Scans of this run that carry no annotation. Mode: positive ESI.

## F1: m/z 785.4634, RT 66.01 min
# Big peaks [over 30%]
408.494	725.741	767.698
# Mid-size peaks [10 to 30%]
184.127	265.268	354.204	392.403	410.668	426.729	446.376	451.709	700.889	709.966	726.905	727.927	741.684	743.773	768.575
# Small peaks [up to 10%]
342.053	415.276	447.435	493.438	506.759	524.733	530.637	531.811	558.685	573.616	601.871	627.755	640.804	643.739	724.907	729.790	749.759	754.055

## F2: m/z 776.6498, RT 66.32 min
# Big peaks [over 30%]
184.019
# Small peaks [up to 10%]
184.985	186.032	385.331	390.400	392.435	538.508	577.674	591.634	635.759	652.772	715.877	733.893	757.854	758.792	759.852

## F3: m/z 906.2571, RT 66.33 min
# Big peaks [over 30%]
149.045	184.073	221.084	281.051	341.017	355.070	359.028
# Mid-size peaks [10 to 30%]
147.066	185.077	207.032	225.043	239.095	266.999	285.009	299.061	400.984	415.036	429.088
# Small peaks [up to 10%]
125.000	167.055	209.011	223.062	295.102	311.238	324.987	326.965	339.039	344.976	418.996	475.003	489.054

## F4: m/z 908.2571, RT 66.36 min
# Big peaks [over 30%]
149.045	221.084	225.043	281.051	285.009	299.062	341.017	342.018	343.015	355.070	356.070	357.068	359.029
# Mid-size peaks [10 to 30%]
147.066	184.073	207.032	222.085	223.080	226.043	239.095	266.999	282.051	283.048	300.062	301.059	360.030	361.027	400.983	402.980	415.035	417.036	429.087	430.089	431.086
# Small peaks [up to 10%]
287.007	401.983

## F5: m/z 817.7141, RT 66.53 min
# Big peaks [over 30%]
184.007
# Mid-size peaks [10 to 30%]
799.829
# Small peaks [up to 10%]
184.979	561.671	632.685	671.773	676.835	693.697	729.819	745.747	758.011	758.823	799.202	800.835

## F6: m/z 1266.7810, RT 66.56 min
# Big peaks [over 30%]
628.747	658.027	1140.130	1180.242	1205.579	1206.334	1249.287	1250.215
# Mid-size peaks [10 to 30%]
471.428	549.778	561.513	583.597	600.727	639.641	645.522	656.650	680.608	684.853	695.763	754.076	829.864	898.490	919.615	921.072	937.118	982.308	1086.880	1126.030	1133.960	1175.477	1194.194	1196.310	1208.278	1231.343	1232.745	1236.179

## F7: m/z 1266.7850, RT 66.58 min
# Big peaks [over 30%]
628.604	629.826	667.732	684.374	904.590	912.931	1082.213	1092.912	1163.862	1165.916	1181.129	1204.972	1206.660	1207.340	1220.366	1248.185	1249.098
# Mid-size peaks [10 to 30%]
265.021	548.551	656.642	670.698	679.829	708.734	739.689	740.718	749.552	861.885	928.929	969.019	1066.089	1067.223	1088.232	1110.900	1120.864	1184.140	1193.129

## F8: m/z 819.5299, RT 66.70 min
# Big peaks [over 30%]
184.073
# Mid-size peaks [10 to 30%]
185.077
# Small peaks [up to 10%]
95.085	97.101	98.984	109.101	111.117	123.116	125.000	137.132	156.138	186.077	208.106	322.014	371.045

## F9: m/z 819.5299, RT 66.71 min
# Big peaks [over 30%]
183.988	445.546	463.511
# Mid-size peaks [10 to 30%]
321.992	802.049
# Small peaks [up to 10%]
185.062	186.102	209.219	223.272	249.262	291.271	333.412	349.287	361.413	371.242	389.474	462.395	480.663	634.706	672.807	673.726	678.869	694.733	695.834	704.025	707.756	745.160	758.848	759.839	760.723	761.681	763.561	773.893	800.314	801.120	802.710

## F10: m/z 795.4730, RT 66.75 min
# Big peaks [over 30%]
403.456	421.443	735.576
# Mid-size peaks [10 to 30%]
184.061	339.981	736.635	777.872	778.596
# Small peaks [up to 10%]
185.048	305.337	347.332	353.363	361.422	401.965	420.341	438.498	538.608	539.713	589.644	611.734	650.862	653.456	654.625	655.564	670.748	671.808	696.585	697.647	737.631	738.677	739.725	751.088	751.797	759.797	766.375	776.928

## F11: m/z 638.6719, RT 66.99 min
# Big peaks [over 30%]
268.300	269.303	369.392	620.661
# Mid-size peaks [10 to 30%]
270.306	287.314	368.389	370.395	619.658	638.681
# Small peaks [up to 10%]
97.101	111.117	286.310	288.317

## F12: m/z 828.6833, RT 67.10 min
# Big peaks [over 30%]
183.984
# Mid-size peaks [10 to 30%]
810.860
# Small peaks [up to 10%]
397.300	509.596	523.607	564.576	629.637	687.755	768.791	769.702	770.795	792.893	809.673	811.787

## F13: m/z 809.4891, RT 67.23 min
# Big peaks [over 30%]
417.457	435.492
# Mid-size peaks [10 to 30%]
340.002	792.328
# Small peaks [up to 10%]
277.231	291.307	305.296	319.342	321.291	333.387	361.363	434.438	436.405	749.533	750.615	791.066

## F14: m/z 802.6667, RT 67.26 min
# Big peaks [over 30%]
184.010
# Mid-size peaks [10 to 30%]
784.893
# Small peaks [up to 10%]
184.872	524.646	538.661	619.838	661.699	717.749	742.110	742.952	743.871	744.911	759.706	766.955	783.879	785.718

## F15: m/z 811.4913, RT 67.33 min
# Big peaks [over 30%]
417.506	437.519	794.613
# Mid-size peaks [10 to 30%]
340.135	342.036	793.426
# Small peaks [up to 10%]
183.173	193.243	237.091	238.267	249.306	252.022	266.261	278.287	307.365	320.384	321.259	341.072	348.268	416.809	433.990	458.727	498.587	511.845	526.708	537.694	590.715	626.780	650.218	670.750	723.344	751.693	752.752	767.964	791.826

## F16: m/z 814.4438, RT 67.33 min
# Big peaks [over 30%]
184.073	339.289	814.445
# Mid-size peaks [10 to 30%]
423.383	476.383
# Small peaks [up to 10%]
173.184	185.078	196.229	282.751	290.335	344.274	378.407	395.353	438.280	451.413	601.254	659.418

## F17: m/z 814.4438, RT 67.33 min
# Big peaks [over 30%]
392.331	476.424	796.855
# Mid-size peaks [10 to 30%]
183.988	339.402	420.448	423.455	448.458	795.890
# Small peaks [up to 10%]
320.398	342.107	343.026	364.274	390.395	391.473	395.431	418.491	438.681	451.500	474.452	475.468	488.517	502.489	530.587	629.717	652.042	673.845	684.056	726.659	753.987	754.768	756.425	769.964	778.789	793.897	797.747

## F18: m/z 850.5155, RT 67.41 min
# Big peaks [over 30%]
146.982	184.073	791.592
# Mid-size peaks [10 to 30%]
645.616	667.600
# Small peaks [up to 10%]
100.966	108.048	124.999	200.920	206.874	208.115	219.177	401.000	431.374	433.457	455.972	551.146	575.882	579.417	715.303	832.898

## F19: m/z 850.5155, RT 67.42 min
# Big peaks [over 30%]
791.626
# Small peaks [up to 10%]
183.992	367.368	381.343	409.421	423.481	437.485	451.536	465.458	507.592	521.693	535.649	576.638	577.680	667.690	709.812	751.673	790.661	793.812	794.843	814.871	831.902	832.845	833.745

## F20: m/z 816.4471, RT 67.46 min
# Big peaks [over 30%]
183.988	675.790
# Mid-size peaks [10 to 30%]
797.884	798.838	799.832
# Small peaks [up to 10%]
185.034	340.405	392.251	393.459	420.373	421.468	448.522	476.548	477.568	478.529	503.454	545.532	546.605	560.811	562.960	598.549	631.894	670.812	692.879	701.152	715.983	727.883	741.773	755.859	756.822	757.748	759.845	769.972	784.069	785.028	806.863

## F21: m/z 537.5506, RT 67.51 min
# Big peaks [over 30%]
482.555	483.531
# Mid-size peaks [10 to 30%]
462.524	463.526	481.577	520.644
# Small peaks [up to 10%]
135.078	139.062	149.087	163.117	167.051	177.105	195.156	209.120	210.190	227.234	238.296	241.212	251.264	280.242	281.276	282.231	296.339	299.371	322.339	406.470	444.503	445.497	446.493	447.519	461.511	464.546	465.489	504.078	518.909	519.877

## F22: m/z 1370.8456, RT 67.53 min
# Big peaks [over 30%]
928.007	1312.403	1314.160	1353.739	1354.500
# Mid-size peaks [10 to 30%]
463.527	575.378	686.638	690.660	742.796	763.510	764.922	810.030	833.835	862.434	865.836	980.786	1067.842	1096.063	1141.793	1144.238	1166.287	1238.123	1240.285	1241.391	1255.204	1267.124	1282.284	1295.075	1299.607	1310.181	1311.345	1318.225	1333.980	1336.327	1339.127

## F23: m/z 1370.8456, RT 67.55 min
# Big peaks [over 30%]
325.275	395.369	740.432	902.752	930.717	1041.038	1286.073	1310.095	1311.306	1313.262	1352.597	1353.276
# Mid-size peaks [10 to 30%]
415.375	543.728	651.509	662.789	669.901	706.626	753.566	769.843	786.920	789.679	814.056	912.803	1071.377	1080.294	1115.978	1140.437	1141.266	1143.795	1154.266	1164.437	1165.980	1204.412	1288.634	1307.154

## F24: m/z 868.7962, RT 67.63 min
# Big peaks [over 30%]
809.707
# Mid-size peaks [10 to 30%]
783.683	808.761	810.718	850.745	851.882
# Small peaks [up to 10%]
184.022	423.318	427.321	451.461	455.446	465.479	483.582	581.612	591.706	592.586	593.642	595.676	613.089	629.565	674.580	683.664	685.861	693.760	707.740	721.783	723.816	735.788	744.732	745.808	763.785	778.912	781.572	791.640	833.070	833.892

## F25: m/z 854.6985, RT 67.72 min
# Big peaks [over 30%]
184.007	795.776
# Mid-size peaks [10 to 30%]
769.679	836.930
# Small peaks [up to 10%]
404.488	441.408	474.570	488.547	504.457	507.550	553.669	567.760	570.795	580.694	581.639	592.630	595.657	605.811	606.700	607.720	624.614	655.721	671.825	691.863	707.865	713.789	766.969	780.595	784.975	792.434	794.805	796.848	809.966	811.802	836.150	837.917

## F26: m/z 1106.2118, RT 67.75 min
# Big peaks [over 30%]
552.963	553.640
# Mid-size peaks [10 to 30%]
554.415
# Small peaks [up to 10%]
534.897	535.957

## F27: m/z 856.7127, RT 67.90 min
# Big peaks [over 30%]
184.013
# Mid-size peaks [10 to 30%]
537.581
# Small peaks [up to 10%]
184.936	397.404	411.304	425.464	441.540	509.689	523.548	551.531	573.543	592.573	673.835	715.724	768.937	769.662	771.991	791.696	796.870	797.763	798.891	799.737	811.714	822.893	837.970	839.003	839.974

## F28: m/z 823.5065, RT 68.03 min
# Big peaks [over 30%]
184.073
# Small peaks [up to 10%]
95.085	109.101	123.116	125.000	146.982	185.077	254.192	287.133	331.300	340.005	450.481	474.688	579.494	599.424	648.967

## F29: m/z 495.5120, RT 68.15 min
# Big peaks [over 30%]
243.170	257.209	271.224	285.240	299.295	313.293	327.291	341.353	355.356	369.344	383.391	397.372	411.407	425.445	439.271	475.546
# Mid-size peaks [10 to 30%]
134.982	149.034	153.102	163.044	167.083	177.158	181.146	191.075	195.103	209.088	215.116	223.243	229.162	237.185	265.211	293.260	307.379	349.351	377.433	477.392

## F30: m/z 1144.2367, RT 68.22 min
# Big peaks [over 30%]
552.694	592.731
# Mid-size peaks [10 to 30%]
1126.159	1135.371
# Small peaks [up to 10%]
506.284	518.328	519.540	532.506	533.669	538.700	546.491	562.907	566.777	571.428	583.646	594.352	694.948	726.842	788.510	818.213	842.840	869.979	884.923	909.947	938.093	942.867	970.140	986.159	992.194	1025.941	1070.902	1082.169	1084.127	1099.704	1100.981	1127.059

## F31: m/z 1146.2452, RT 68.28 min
# Big peaks [over 30%]
552.682	594.715
# Mid-size peaks [10 to 30%]
592.793	593.694	1128.175
# Small peaks [up to 10%]
296.283	551.496	553.706	571.391	578.772	585.609	595.648	599.673	608.783	624.838	637.656	750.371	765.926	777.759	790.126	845.927	854.847	881.103	893.668	935.027	949.862	972.121	973.768	976.316	1042.083	1067.262	1086.279	1088.111	1105.865	1110.164	1114.228

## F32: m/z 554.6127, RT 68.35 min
# Big peaks [over 30%]
535.743
# Small peaks [up to 10%]
536.812

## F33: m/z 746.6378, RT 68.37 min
# Big peaks [over 30%]
184.073
# Small peaks [up to 10%]
125.000	495.441	517.423

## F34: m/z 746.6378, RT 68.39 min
# Big peaks [over 30%]
552.673
# Mid-size peaks [10 to 30%]
183.977
# Small peaks [up to 10%]
489.457	517.448	518.481	523.609	545.588	546.527	553.684	605.575	686.954	688.698	703.648	727.767	728.802	729.715

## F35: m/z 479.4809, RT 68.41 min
# Big peaks [over 30%]
425.520	461.498
# Mid-size peaks [10 to 30%]
426.519
# Small peaks [up to 10%]
109.033	111.093	125.126	135.139	139.127	141.140	151.172	153.156	163.153	167.184	179.221	181.115	195.205	199.199	205.228	209.181	211.149	223.216	227.247	237.258	241.262	251.222	255.294	265.327	271.313	285.286	349.366	391.377	407.452	419.491	420.514	421.386	435.705

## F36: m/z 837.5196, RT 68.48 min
# Big peaks [over 30%]
445.478	463.465
# Mid-size peaks [10 to 30%]
340.000	820.487
# Small peaks [up to 10%]
263.246	305.294	319.355	333.334	347.424	349.407	375.362	461.707	777.600	778.687	780.808	819.546

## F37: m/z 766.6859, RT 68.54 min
# Big peaks [over 30%]
467.487	493.497	495.500	521.523	549.556
# Mid-size peaks [10 to 30%]
577.567	749.712
# Small peaks [up to 10%]
353.350	451.511	465.552	507.546	509.554	523.515	535.526	748.866

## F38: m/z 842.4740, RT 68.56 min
# Big peaks [over 30%]
495.527	521.532	597.577	825.840
# Mid-size peaks [10 to 30%]
569.539	571.525	625.596	825.115
# Small peaks [up to 10%]
183.989	269.247	285.260	287.245	295.313	313.279	369.316	392.334	420.369	448.519	451.541	476.417	523.662	543.588	545.542	547.534	549.517	573.599	575.617	599.595	717.717	782.016	782.813	783.644	805.952	807.062	807.868	823.878

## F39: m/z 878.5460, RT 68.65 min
# Big peaks [over 30%]
184.073	819.623
# Mid-size peaks [10 to 30%]
146.982	673.648	695.631
# Small peaks [up to 10%]
95.085	97.101	111.117	125.000	391.391	818.613

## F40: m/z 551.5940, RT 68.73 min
# Big peaks [over 30%]
534.768

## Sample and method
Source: Homo sapiens
Instrument: LTQ Orbitrap Velos
Time: 18 hours
Method: lipidomics, positive mode
Treatment: MERS-CoV delta4b mutant infection
Material: Calu-3 2B4 cells
Project: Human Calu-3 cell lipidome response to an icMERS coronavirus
